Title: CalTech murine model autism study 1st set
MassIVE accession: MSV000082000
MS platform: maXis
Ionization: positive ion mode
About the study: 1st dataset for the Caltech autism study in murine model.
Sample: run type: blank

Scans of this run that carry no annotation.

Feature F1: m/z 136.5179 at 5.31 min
134.006 10%
125.011 100%
123.993 6%
118.006 8%
117.002 3%
116.007 97%
114.988 9%
107.991 6%
102.925 5%
91.054 7%
79.022 5%

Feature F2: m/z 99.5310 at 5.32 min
97.902 23%
97.512 100%
88.508 42%
86.006 53%
76.999 30%

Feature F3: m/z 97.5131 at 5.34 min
96.010 62%
95.010 100%
87.005 65%

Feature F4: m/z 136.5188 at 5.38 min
127.147 5%
125.012 100%
123.996 10%
123.981 12%
116.155 7%
116.036 9%
116.005 98%
108.089 8%
106.999 8%
97.998 10%
90.082 10%
79.021 7%

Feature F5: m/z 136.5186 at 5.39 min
134.995 6%
127.116 3%
126.012 6%
125.164 4%
125.011 82%
122.916 3%
119.934 5%
118.970 5%
116.097 5%
116.006 100%
108.960 5%
107.000 4%
79.021 15%

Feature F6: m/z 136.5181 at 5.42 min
129.837 4%
125.010 92%
117.959 7%
117.872 8%
117.009 10%
116.992 7%
116.005 100%
95.086 9%

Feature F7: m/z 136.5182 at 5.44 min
125.010 78%
118.066 26%
118.002 13%
117.019 12%
116.003 100%
106.999 17%
79.018 10%

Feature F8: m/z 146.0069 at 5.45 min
146.006 100%
137.181 5%
136.998 4%
134.014 5%
131.960 4%
125.009 34%
123.988 25%
121.963 6%
120.036 3%
118.068 4%
116.006 48%
106.995 9%
95.012 6%
84.961 4%

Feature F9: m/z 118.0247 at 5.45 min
116.005 100%
114.953 10%
107.002 22%
100.071 8%
95.011 9%
87.006 14%

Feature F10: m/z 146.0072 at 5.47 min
146.005 100%
141.907 7%
137.002 7%
133.998 8%
132.990 8%
127.826 9%
125.009 17%
124.990 7%
123.992 41%
121.959 11%
116.004 45%
115.023 8%
106.998 7%
104.044 8%

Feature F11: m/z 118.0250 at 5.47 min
116.006 100%
115.978 19%
115.026 20%
107.000 18%
100.075 19%
98.007 22%
76.039 14%

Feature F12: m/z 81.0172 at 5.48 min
81.017 100%
79.018 16%

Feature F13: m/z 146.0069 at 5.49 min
146.006 100%
137.002 4%
135.867 3%
125.010 36%
123.989 9%
123.962 8%
121.907 3%
116.006 19%
107.000 12%
104.041 7%
79.021 4%

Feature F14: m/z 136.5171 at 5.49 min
131.943 5%
125.010 100%
118.069 5%
117.005 4%
116.006 44%
96.014 4%
95.007 3%
91.056 4%
79.020 8%

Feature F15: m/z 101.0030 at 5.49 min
101.004 100%
97.031 24%
88.023 54%
84.081 10%
79.018 6%

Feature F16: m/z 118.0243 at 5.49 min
116.006 100%
115.025 38%
86.005 39%

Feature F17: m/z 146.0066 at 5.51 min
146.006 100%
130.019 3%
129.004 3%
125.011 39%
124.058 2%
123.994 9%
123.957 3%
123.847 2%
121.963 5%
119.998 4%
116.003 18%
107.000 3%
79.012 3%

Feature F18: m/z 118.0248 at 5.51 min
116.006 100%
111.973 7%
109.996 22%
108.998 15%
75.066 19%

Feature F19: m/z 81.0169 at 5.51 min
81.017 100%
79.020 15%
77.864 5%
76.516 19%

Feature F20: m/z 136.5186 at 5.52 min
134.017 13%
133.991 5%
126.036 5%
125.011 68%
116.997 6%
116.064 3%
116.004 100%
107.068 5%
107.003 9%
97.078 6%
95.086 5%
79.021 12%
78.993 5%
74.932 3%

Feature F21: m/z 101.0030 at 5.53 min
101.004 100%
97.027 33%
88.023 81%
86.004 11%
79.015 9%

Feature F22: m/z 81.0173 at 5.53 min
81.017 100%
80.023 42%

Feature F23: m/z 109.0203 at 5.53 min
109.018 51%
105.014 42%
104.018 48%
98.017 33%
96.077 10%
96.009 100%
95.010 56%
87.005 48%
86.004 18%
77.000 21%

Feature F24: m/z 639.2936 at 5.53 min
639.289 10%
558.511 9%
526.037 9%
518.293 12%
505.130 9%
504.971 12%
314.280 24%
313.272 100%
312.259 10%
311.262 34%
307.263 10%
257.249 13%
155.010 8%
101.005 9%

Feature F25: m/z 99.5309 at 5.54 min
96.007 29%
95.009 100%
90.939 39%
90.001 40%
86.005 89%

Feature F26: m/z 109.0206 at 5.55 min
109.020 14%
107.043 12%
104.017 14%
98.013 31%
96.010 100%
95.010 28%
87.004 45%
86.003 15%
81.997 12%
77.998 21%

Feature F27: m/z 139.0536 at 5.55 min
134.022 6%
131.085 5%
128.015 5%
126.008 11%
125.078 5%
125.010 100%
117.003 9%
116.977 7%
116.005 73%
110.100 5%
96.992 4%
86.007 5%
83.052 4%
79.021 48%

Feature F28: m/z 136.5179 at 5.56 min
130.989 5%
130.926 6%
126.008 6%
125.011 79%
124.992 10%
123.988 12%
117.004 11%
116.006 100%
115.978 10%
107.001 6%
102.950 6%
95.008 6%
79.022 36%

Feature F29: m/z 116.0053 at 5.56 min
116.004 100%
107.000 11%
106.000 9%
102.950 9%

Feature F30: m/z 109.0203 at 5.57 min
107.017 48%
105.013 22%
104.012 41%
96.006 32%
95.128 8%
95.009 100%
87.004 87%
86.004 19%
79.022 19%

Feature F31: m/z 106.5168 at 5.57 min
104.501 100%
104.013 65%
90.218 88%

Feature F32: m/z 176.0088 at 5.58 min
159.130 2%
155.012 4%
152.974 2%
147.004 22%
146.008 100%
138.025 3%
138.007 4%
137.115 3%
137.005 5%
126.008 3%
125.012 21%
119.049 4%
116.134 4%
116.004 12%

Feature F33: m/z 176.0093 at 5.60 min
159.009 5%
157.123 3%
155.015 3%
148.068 4%
147.009 11%
146.008 100%
137.182 5%
137.001 11%
126.011 5%
125.010 23%
117.003 3%
116.008 24%
98.974 2%
95.010 4%

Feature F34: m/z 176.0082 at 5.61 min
155.012 2%
153.990 3%
148.004 3%
147.145 2%
147.007 14%
146.006 100%
137.112 2%
137.005 11%
126.005 2%
125.009 19%
117.003 5%
116.987 2%
116.006 13%
115.036 2%

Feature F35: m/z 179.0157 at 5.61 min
179.013 2%
167.075 4%
158.008 3%
152.966 2%
148.004 2%
147.031 3%
135.957 3%
134.953 5%
119.087 4%
119.050 11%
101.073 2%
101.004 100%

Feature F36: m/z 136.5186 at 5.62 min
128.004 8%
126.014 9%
125.010 100%
117.997 8%
116.005 67%
86.004 9%
79.020 15%

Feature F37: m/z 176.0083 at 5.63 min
154.996 3%
147.007 9%
146.007 100%
144.985 3%
138.997 2%
137.006 2%
131.976 3%
126.009 6%
125.843 2%
125.010 10%
116.005 20%
115.980 2%
99.992 2%
98.974 2%

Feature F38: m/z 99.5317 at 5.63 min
98.017 35%
95.011 100%
94.949 9%
90.934 12%
89.941 15%
86.005 36%
82.063 14%

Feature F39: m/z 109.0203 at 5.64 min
109.021 54%
103.017 25%
98.949 20%
98.014 35%
95.008 50%
87.004 100%
86.003 59%

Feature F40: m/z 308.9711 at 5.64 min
307.207 24%
307.155 20%
274.090 40%
253.137 17%
250.989 13%
248.968 100%
232.964 15%
188.966 40%
187.176 16%
172.997 35%
172.979 17%
155.020 20%
154.979 14%
112.042 13%

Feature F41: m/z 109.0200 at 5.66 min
107.016 79%
105.014 86%
104.009 93%
98.015 65%
96.008 100%
95.007 58%
87.006 88%
77.995 67%

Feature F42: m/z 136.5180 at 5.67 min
132.994 8%
129.006 6%
128.016 7%
126.030 5%
126.011 10%
125.010 100%
118.059 6%
117.003 10%
116.006 99%
107.083 3%
97.993 6%
95.017 4%
79.021 27%

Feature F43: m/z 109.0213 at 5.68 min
107.022 30%
104.015 68%
99.948 38%
98.014 100%
96.098 27%
96.008 50%
95.990 62%
95.011 48%
86.003 100%
76.997 98%

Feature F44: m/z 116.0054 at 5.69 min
116.006 100%
108.997 20%
98.976 16%
88.937 14%
86.975 9%

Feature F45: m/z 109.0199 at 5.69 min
107.021 13%
100.120 8%
100.106 5%
98.865 9%
98.014 28%
96.008 20%
95.009 100%
87.001 16%
86.980 15%
86.004 18%
79.016 10%

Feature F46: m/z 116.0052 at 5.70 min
116.007 100%
107.996 6%

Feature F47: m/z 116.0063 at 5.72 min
116.005 100%
104.997 19%
88.075 20%

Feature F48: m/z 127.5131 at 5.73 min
125.011 100%
124.021 10%
123.991 17%
121.956 13%
120.976 3%
117.007 40%
116.972 5%
116.005 88%
115.026 9%
107.987 9%
107.002 13%
95.010 25%
85.055 10%
82.069 6%

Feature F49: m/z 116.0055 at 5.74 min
116.004 100%
106.999 11%
79.019 10%

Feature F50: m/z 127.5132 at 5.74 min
125.013 64%
124.985 5%
124.014 12%
118.151 6%
117.996 9%
117.006 59%
116.968 11%
116.945 4%
116.032 7%
116.004 100%

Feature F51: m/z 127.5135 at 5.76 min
126.007 10%
125.012 79%
123.994 16%
117.006 25%
116.005 100%
107.002 4%
105.999 11%
90.947 6%
79.024 10%

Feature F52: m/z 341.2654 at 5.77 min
341.264 100%
294.113 8%
291.028 10%
286.101 8%
283.261 12%
282.211 8%
265.253 14%
252.176 8%
242.028 10%
203.068 8%
201.972 10%
193.150 11%
163.072 16%
149.128 8%

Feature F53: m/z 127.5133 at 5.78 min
125.011 80%
124.989 8%
120.968 8%
117.006 36%
116.971 6%
116.908 4%
116.005 100%
115.024 8%
107.000 7%
99.004 8%
95.058 12%
84.958 5%
82.065 7%

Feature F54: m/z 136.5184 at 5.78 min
134.975 5%
126.012 12%
125.010 86%
118.001 10%
117.955 3%
116.006 100%
109.093 7%
106.998 7%
95.016 5%
79.021 14%

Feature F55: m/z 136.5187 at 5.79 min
134.013 8%
126.009 6%
125.011 100%
124.980 5%
123.991 8%
123.079 5%
120.956 6%
117.002 5%
116.090 6%
116.005 47%
107.003 5%
79.020 23%

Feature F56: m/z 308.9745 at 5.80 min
292.096 27%
289.143 13%
274.088 22%
268.807 13%
266.913 18%
250.965 26%
248.968 100%
172.998 25%
172.058 16%
152.945 26%
148.929 15%
138.051 13%
136.978 13%
113.042 14%

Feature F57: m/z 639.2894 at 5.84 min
637.287 12%
636.208 13%
621.271 19%
558.142 12%
550.162 11%
538.532 11%
475.310 11%
391.186 11%
314.275 46%
313.272 100%
311.255 42%
229.057 14%
217.093 14%
89.063 11%

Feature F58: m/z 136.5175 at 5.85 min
134.022 7%
125.012 78%
116.912 8%
116.005 100%
104.014 7%
95.009 18%
79.019 21%

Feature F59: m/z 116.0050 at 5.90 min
116.004 100%
111.993 10%
97.993 15%
95.007 11%

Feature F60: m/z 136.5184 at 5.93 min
125.011 100%
123.991 13%
117.007 16%
116.006 87%
108.089 4%
107.086 8%
106.998 4%
86.005 6%
79.020 21%
